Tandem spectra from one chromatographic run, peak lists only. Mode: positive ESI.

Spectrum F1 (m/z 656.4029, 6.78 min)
656.4031 999
307.2603 47
590.3643 26
308.2663 24
590.8693 22
309.2747 16
133.0844 15
653.3931 14
200.9515 7
653.8929 7

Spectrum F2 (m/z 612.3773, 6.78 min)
612.3764 999
307.2630 46
308.2639 22
133.0850 14
546.3339 12
89.0601 10
109.1019 9
609.3668 9
546.8373 7
541.3748 6

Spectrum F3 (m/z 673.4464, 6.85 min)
673.4482 999
607.3669 49
227.2001 34
607.8696 29
608.3812 20
262.9250 16
216.9230 12
671.3795 10
336.9300 10
585.8527 9

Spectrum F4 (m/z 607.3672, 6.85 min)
607.3661 999
227.2015 102
228.2038 27
307.2628 21
541.3269 17
541.8273 10
133.0844 8
200.9526 7
605.3678 6
604.3622 5

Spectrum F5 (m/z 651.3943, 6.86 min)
651.3921 999
585.3555 180
585.8544 134
227.2000 93
307.2628 84
586.3595 48
95.0843 22
228.2052 20
593.8347 19
586.8497 15

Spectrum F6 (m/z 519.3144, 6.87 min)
519.3137 999
227.2006 163
228.2041 27
133.0850 7
516.3038 7

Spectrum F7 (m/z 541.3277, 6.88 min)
541.3270 999
227.2002 138
475.2870 32
228.2036 20
475.7899 16
431.2606 6
133.0840 6
89.0600 6

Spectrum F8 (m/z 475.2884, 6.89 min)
475.2875 999
227.2004 264
228.2033 50
89.0590 12
133.0865 10
472.2795 9
472.7815 7

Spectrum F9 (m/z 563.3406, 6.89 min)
563.3405 999
453.2752 147
497.3011 140
227.2010 126
497.8004 84
475.2881 71
453.7769 57
461.2578 37
228.2022 30
498.3059 21

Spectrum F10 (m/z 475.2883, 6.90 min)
475.2879 999
227.2004 339
228.2043 50
472.7820 16
472.2813 14
89.0597 11
174.0728 8
133.0854 8

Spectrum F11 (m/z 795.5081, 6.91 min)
795.5089 999
227.2004 5

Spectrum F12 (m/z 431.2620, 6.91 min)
227.2008 999
431.2608 455
228.2036 174
428.2531 68
174.0717 67
428.7554 59
89.0594 59
233.0702 54
196.0853 43
218.0994 36

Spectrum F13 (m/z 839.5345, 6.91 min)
839.5344 999
707.4557 9
227.2007 7

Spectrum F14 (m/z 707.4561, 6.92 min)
707.4565 999
707.8119 15
707.9041 10

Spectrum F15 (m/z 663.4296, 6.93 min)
663.4303 999
663.7736 16
663.8641 11

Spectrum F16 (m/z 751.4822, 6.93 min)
751.4822 999

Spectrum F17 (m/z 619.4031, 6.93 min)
619.4041 999
419.2263 7

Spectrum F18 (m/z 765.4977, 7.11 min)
765.4972 999
307.2639 56
763.4401 53
226.9500 43
288.9201 37

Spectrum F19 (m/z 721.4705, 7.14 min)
721.4723 999
307.2652 119
719.4451 111
719.4919 52
200.9558 47
226.9524 39

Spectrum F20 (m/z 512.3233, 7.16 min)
512.3242 999
287.0614 58
227.2003 48
89.0611 39
303.2363 35

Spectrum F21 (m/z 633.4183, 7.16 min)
633.4186 999
226.9521 37
631.3770 34
128.9524 22
236.9273 17
631.4440 17

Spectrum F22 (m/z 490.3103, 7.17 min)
490.3112 999
487.3247 84
265.0766 82
488.3261 70
89.0587 39
226.9527 35

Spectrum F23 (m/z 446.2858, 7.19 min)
446.2822 999
443.3014 135
128.9564 72

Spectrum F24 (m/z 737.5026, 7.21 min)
737.5031 999

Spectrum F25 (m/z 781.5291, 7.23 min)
781.5275 999
738.4302 21
738.0973 20
709.7520 13
216.9289 12
303.2322 12

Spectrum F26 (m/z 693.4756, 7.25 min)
693.4769 999
226.9552 21
158.9640 19
303.2347 15
305.2431 10
216.9186 9
304.9108 7
650.0471 7

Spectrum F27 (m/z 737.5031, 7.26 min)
737.5038 999
694.0720 418
307.2606 216
226.9512 196
694.4105 150
735.4474 131
158.9616 127
734.4244 124
605.4189 123
694.7490 121

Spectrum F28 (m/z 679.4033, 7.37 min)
677.4453 999
679.4005 163
200.9522 155
307.2599 70
654.7179 57
676.4456 45
218.9154 41
80.9473 40

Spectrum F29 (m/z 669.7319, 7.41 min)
669.7324 999
200.9511 166
625.3759 116
625.7045 97
307.2620 85
128.9539 65
308.2679 54
667.3791 54
650.0483 52
218.9206 51

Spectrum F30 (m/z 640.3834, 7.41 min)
640.3782 999
200.9543 85
158.9605 73
227.1999 64
90.9756 49
596.0223 45
596.3524 41
190.9203 40

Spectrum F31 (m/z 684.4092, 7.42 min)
684.4071 999
640.0488 209
640.3787 127
128.9534 92
664.7324 80
640.7129 77
227.2061 67
200.9557 58
226.9577 58
654.7120 50

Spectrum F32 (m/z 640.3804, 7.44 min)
640.3807 999
596.0291 108
596.3529 86
596.6873 77
307.2707 42
481.2658 42
158.9661 39
200.9503 36
137.1316 32
607.8857 30

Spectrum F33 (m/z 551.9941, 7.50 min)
551.9925 999
519.3433 112
548.8232 86
519.8359 70
90.9793 64
520.3372 59
307.2690 44
227.1979 42
481.2653 40
537.2978 34

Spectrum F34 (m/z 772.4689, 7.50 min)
772.4688 999
307.2621 55
706.4272 19
308.2661 12
226.9510 12
177.1100 11
706.9277 11
133.0844 9
707.4421 8
89.0602 8

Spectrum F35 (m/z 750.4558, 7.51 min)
750.4547 999
307.2629 51
133.0865 28
308.2654 18
216.9226 12
684.4149 10
89.0596 9
684.9172 9
747.4682 8
177.1114 7

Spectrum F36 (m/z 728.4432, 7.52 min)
728.4423 999
307.2627 49
308.2655 14
133.0845 12
725.0971 11
662.4063 10
309.2817 9
710.0878 8
725.4192 8
263.2391 8

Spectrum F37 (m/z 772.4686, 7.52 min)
772.4673 999
307.2630 38
706.4302 34
706.9277 27
226.9520 22
133.0852 13
89.0603 13
707.4247 11
768.7963 9
177.1104 8

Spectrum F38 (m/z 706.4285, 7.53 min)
706.4282 999
307.2594 39
640.3869 17
133.0849 14
95.0844 11
684.7394 11
684.4037 10
158.9634 10
704.4053 9
200.9513 8

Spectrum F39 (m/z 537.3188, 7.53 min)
537.3208 999
200.9529 184
158.9633 134
433.2192 81

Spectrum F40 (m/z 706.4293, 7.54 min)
706.4291 999
307.2635 49
226.9506 14
89.0607 13
133.0862 11
644.0150 11
308.2677 10
200.9510 9
703.4252 8
640.3990 8

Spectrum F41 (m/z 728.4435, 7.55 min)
728.4418 999
307.2617 39
255.2307 35
133.0852 20
662.4009 17
663.3905 10
507.2738 10
256.2368 10
200.9489 9
662.9061 8

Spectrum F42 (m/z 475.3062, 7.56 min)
475.3050 999
200.9550 30
473.3481 27

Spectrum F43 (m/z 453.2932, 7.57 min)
453.2924 999
451.2906 36

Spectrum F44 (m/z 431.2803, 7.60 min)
431.2780 999
158.9647 138
90.9781 39

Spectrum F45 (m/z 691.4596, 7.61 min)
691.4617 999
216.9245 70
689.4403 65
226.9511 61
688.4605 60
352.8985 58
662.3990 55
218.9203 44
689.9141 44
307.2572 41

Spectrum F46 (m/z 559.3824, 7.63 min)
559.3822 999
556.3893 105
557.3950 39
128.9543 9
158.9632 8
331.1754 6

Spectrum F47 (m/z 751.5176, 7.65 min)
751.5185 999
750.4559 28
750.9586 24

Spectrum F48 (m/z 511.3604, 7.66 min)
511.3598 999
128.9522 20
255.2386 15

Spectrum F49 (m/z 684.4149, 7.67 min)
684.4152 999
307.2635 59
226.9496 51
216.9219 42
103.0751 41
618.3752 36
147.1004 33
89.0614 32

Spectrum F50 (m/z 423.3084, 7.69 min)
423.3090 999
90.9767 137
131.0493 103
158.9624 66
218.9181 64
133.0683 61

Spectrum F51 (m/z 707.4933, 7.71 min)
707.4908 999
283.2679 59
672.4052 30
672.9089 23
226.9479 23
644.0008 22
684.7322 19
704.4225 17
310.9250 17
158.9671 15

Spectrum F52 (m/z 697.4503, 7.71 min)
697.4504 999
694.4274 262
694.9325 156
695.4319 95
283.2584 49
695.9350 34
226.9499 30
128.9520 27
626.0383 20
218.9210 15

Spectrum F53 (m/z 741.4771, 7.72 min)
741.4750 999
738.4545 381
738.9550 320
739.4574 119
739.9596 43
283.2658 32
281.2471 31
200.9495 22
713.4332 22
226.9509 20

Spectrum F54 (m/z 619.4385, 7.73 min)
619.4395 999
540.0056 61
558.0145 23
477.9899 21
475.9954 14
455.9882 13
393.9691 12
415.9722 8
413.9779 7
331.9535 7

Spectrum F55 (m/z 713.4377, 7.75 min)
713.4362 999
711.4539 44
216.9212 41
166.0886 34
281.2484 33
158.9659 28
283.2664 26
670.0622 23
307.2678 23

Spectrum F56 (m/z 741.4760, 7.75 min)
741.4740 999
738.4586 202
738.9604 166
739.4599 131
200.9502 120
226.9540 70
669.9232 46
216.9226 43
281.2477 39
158.9644 36

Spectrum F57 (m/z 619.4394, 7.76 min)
619.4391 999
540.0054 186
558.0158 62
477.9872 54
475.9933 39
393.9711 35
455.9849 28
413.9768 25
415.9720 22
597.0248 21

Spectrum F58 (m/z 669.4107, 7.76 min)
669.4100 999
200.9500 15
307.2635 13
626.3804 10
667.4404 9
89.0607 7
394.8852 7
133.0835 7
326.8894 7
283.2702 7

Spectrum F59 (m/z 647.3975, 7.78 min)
647.3976 999
307.2626 20
626.7140 8

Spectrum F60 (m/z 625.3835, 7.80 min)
622.0281 999
625.3842 925
623.0314 260
540.0050 134
477.9881 51
558.0181 42
475.9927 30
541.0095 26
393.9692 25
413.9779 25

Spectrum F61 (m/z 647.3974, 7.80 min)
647.3979 999
581.3582 107
581.8589 78
307.2603 33
582.3610 23
128.9520 20
582.0241 19
174.9545 18
226.9516 17
158.9650 16

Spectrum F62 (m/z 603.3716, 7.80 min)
603.3698 999
307.2608 13
200.9518 6

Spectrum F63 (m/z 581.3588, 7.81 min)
581.3579 999
307.2626 11
308.2647 6

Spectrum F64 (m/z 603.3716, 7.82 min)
603.3707 999
307.2652 28
200.9495 14
601.3646 9
128.9519 8
463.2438 8
537.3297 8

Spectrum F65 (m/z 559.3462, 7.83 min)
559.3445 999
307.2625 16
308.2675 6

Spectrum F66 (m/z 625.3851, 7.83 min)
622.0283 999
623.0317 291
540.0051 129
559.3438 64
558.0151 57
477.9899 52
625.3834 43
393.9717 41
455.9899 34
559.8474 33

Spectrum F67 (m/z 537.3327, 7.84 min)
537.3322 999
307.2635 23

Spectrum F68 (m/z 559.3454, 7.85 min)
559.3451 999
307.2641 14
419.2263 7
90.9754 5

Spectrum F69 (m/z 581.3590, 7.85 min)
581.3585 999
515.3228 107
515.8212 62
537.8284 21
307.2672 20
249.1584 20
578.0152 17
216.9234 17

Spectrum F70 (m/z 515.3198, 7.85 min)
515.3190 999
307.2643 32
89.0600 6
133.0866 6

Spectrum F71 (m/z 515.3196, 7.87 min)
515.3188 999
307.2605 12
81.0704 5
95.0861 5

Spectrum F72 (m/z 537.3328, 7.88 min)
537.3328 999
307.2597 26
471.2911 25
200.9532 22
109.0993 11
158.9653 10

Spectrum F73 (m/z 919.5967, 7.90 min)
919.5966 999

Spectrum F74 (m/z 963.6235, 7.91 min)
963.6231 999
831.5430 25
226.9514 18
307.2637 16
216.9225 11
133.0864 11
200.9542 10
308.2676 9
352.8943 8
832.5650 8

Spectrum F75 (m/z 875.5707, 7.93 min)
875.5706 999

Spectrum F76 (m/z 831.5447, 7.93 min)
831.5441 999

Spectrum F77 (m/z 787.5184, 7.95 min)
787.5177 999

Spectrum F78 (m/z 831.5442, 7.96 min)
831.5443 999
226.9507 8

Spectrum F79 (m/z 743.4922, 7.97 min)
743.4917 999

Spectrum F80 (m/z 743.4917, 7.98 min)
743.4917 999

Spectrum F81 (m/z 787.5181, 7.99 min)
787.5176 999
378.9133 20
785.4954 17
310.9316 17
226.9534 14
200.9517 13
128.9516 8
655.4320 8

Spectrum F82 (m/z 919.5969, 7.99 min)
919.5964 999

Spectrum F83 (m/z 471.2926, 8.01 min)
471.2937 999
200.9487 91
140.0693 87

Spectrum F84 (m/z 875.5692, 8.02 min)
875.5703 999

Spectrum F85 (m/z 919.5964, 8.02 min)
919.5960 999
226.9507 21
787.5220 15
158.9648 7
307.2629 6
308.2667 5

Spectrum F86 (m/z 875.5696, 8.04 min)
875.5719 999
743.4867 7
226.9503 6

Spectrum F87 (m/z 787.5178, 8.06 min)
787.5171 999

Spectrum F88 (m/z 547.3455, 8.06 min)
547.3445 999
283.2628 35
284.2667 11
307.2649 10
216.9229 9

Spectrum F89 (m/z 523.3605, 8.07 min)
523.3610 999
283.2624 106
284.2660 20
315.1420 7
243.1200 5

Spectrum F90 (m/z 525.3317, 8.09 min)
525.3315 999
523.3602 331
283.2612 39
284.2672 9

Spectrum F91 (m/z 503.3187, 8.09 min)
503.3182 999
283.2635 60
284.2657 14

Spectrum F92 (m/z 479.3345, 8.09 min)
479.3347 999
283.2625 307
284.2645 52
90.9760 26
158.9656 25
206.8932 25
133.0846 24
89.0591 22
216.9239 20
283.3340 16

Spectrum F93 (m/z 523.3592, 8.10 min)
523.3609 999

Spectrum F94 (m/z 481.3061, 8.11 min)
481.3054 999
283.2637 74
479.3312 25
284.2639 22
90.9754 6

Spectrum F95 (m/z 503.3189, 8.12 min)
503.3195 999
283.2626 75
501.3434 60
501.3794 51
284.2686 34

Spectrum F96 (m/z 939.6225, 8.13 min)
939.6224 999
158.9629 12
283.2646 12
226.9520 12
937.6116 8
200.9516 6

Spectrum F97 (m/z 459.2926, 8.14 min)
459.2928 999
283.2629 90
457.3473 57
457.2952 46
264.8539 41
200.2023 40
307.2636 40

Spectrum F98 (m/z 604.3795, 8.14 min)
604.3792 999
309.2769 29
200.9499 15
307.2651 7

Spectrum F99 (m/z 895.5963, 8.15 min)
895.5963 999
226.9501 8
283.2691 6
284.2688 6

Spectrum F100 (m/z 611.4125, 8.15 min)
611.4135 999
582.3656 260
582.8671 85
200.9520 60
583.3735 13
216.9248 12
226.9517 9

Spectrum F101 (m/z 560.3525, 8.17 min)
560.3522 999
309.2770 28
310.2829 11

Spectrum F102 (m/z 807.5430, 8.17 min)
807.5430 999

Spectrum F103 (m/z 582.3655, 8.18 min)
582.3657 999
309.2767 29
200.9490 13
89.0608 11
549.3409 10
579.3479 10
580.3520 10

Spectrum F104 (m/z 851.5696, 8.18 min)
851.5681 999
226.9506 25
808.4961 23
378.9184 16
158.9604 11
310.9273 11
200.9502 10
848.5334 10
818.5064 9
174.9532 9

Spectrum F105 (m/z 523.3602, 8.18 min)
523.3608 999
309.2787 304
310.2819 58
489.3247 33
200.9556 27
133.0865 22
177.1145 21
489.8349 21
353.3098 18
393.2088 18

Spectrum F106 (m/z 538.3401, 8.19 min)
538.3395 999
309.2791 30
200.9522 12
310.2831 11

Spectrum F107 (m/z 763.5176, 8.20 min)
763.5175 999

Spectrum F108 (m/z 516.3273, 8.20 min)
516.3267 999
309.2788 38
310.2834 11

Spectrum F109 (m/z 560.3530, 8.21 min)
560.3521 999
494.3104 95
494.8099 55
158.9655 45
80.9489 40
311.2989 40
226.9544 38
218.9220 36

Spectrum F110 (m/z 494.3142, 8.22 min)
494.3136 999
309.2792 33
310.2821 14

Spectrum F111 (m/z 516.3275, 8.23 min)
516.3267 999
309.2766 30
310.2852 11
128.9529 9

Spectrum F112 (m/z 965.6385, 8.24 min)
965.6390 999
226.9528 5

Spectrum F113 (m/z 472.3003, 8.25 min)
472.2996 999
309.2777 55
64.9769 21
200.9553 20

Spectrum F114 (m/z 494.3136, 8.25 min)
494.3129 999
309.2793 26
158.9642 22
90.9781 17

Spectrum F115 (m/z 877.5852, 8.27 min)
877.5854 999

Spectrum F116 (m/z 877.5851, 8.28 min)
877.5848 999

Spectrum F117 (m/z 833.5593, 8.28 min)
833.5584 999

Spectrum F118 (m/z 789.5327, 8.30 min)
789.5325 999

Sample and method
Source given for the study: Marine Sediment
Mass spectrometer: impact
Method: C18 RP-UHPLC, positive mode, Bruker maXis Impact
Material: marine reef sediment
Extract: 50% methanol
Data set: SEED Sediment Samples Dec 2018
MassIVE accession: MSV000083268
